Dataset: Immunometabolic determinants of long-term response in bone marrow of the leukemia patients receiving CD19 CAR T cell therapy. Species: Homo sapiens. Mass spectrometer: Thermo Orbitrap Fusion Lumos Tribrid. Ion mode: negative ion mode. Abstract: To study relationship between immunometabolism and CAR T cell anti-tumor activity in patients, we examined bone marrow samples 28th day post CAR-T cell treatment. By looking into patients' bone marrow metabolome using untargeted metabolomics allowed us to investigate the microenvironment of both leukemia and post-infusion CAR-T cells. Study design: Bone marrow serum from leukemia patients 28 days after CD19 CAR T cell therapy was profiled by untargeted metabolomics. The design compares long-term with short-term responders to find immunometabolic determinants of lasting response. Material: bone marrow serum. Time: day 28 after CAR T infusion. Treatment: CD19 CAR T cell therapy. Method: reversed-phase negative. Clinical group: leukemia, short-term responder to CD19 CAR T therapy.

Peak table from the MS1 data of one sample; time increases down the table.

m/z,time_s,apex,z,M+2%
293.0038,528,4.4e5,-,-
321.1474,528,3.5e5,-,-
280.9851,529,8.2e5,-,-
277.0099,529,4.5e5,-,-
286.9762,529,2.6e5,-,-
337.0293,529,1.2e6,-,-
346.9945,529,9.8e5,-,-
315.0076,529,7.7e5,-,-
295.0012,529,6.9e5,-,-
367.0395,529,3.5e5,-,-
459.2732,530,1.3e6,-,-
679.2265,530,8.0e5,-,-
413.2007,530,5.2e5,-,-
219.0051,530,5.0e5,-,-
583.0234,530,1.8e5,-,-
310.9774,530,1.8e5,-,-
563.0164,530,1.7e5,-,-
516.2942,530,6.8e5,-,-
342.9832,530,6.0e5,-,-
375.0262,530,4.7e5,-,-
241.1446,530,4.1e5,-,-
475.0421,530,1.9e5,-,-
307.0191,531,7.1e5,-,-
353.0239,532,7.1e5,-,-
379.0394,532,3.4e5,-,-
161.0455,532,1.9e5,-,-
329.0231,532,3.6e5,-,-
221.0039,532,2.9e5,-,-
208.9843,532,2.5e5,-,-
245.0209,532,2.1e5,-,-
374.9894,533,1.1e6,-,-
351.0449,533,4.2e5,-,-
129.9363,533,2.9e5,-,-
213.0145,533,2.2e5,-,-
173.9262,533,2.1e5,-,-
140.9959,533,1.8e5,-,-
423.0467,533,1.8e5,-,-
245.0029,533,6.6e5,-,-
261.0156,533,4.7e5,-,-
582.3417,533,3.2e5,-,-
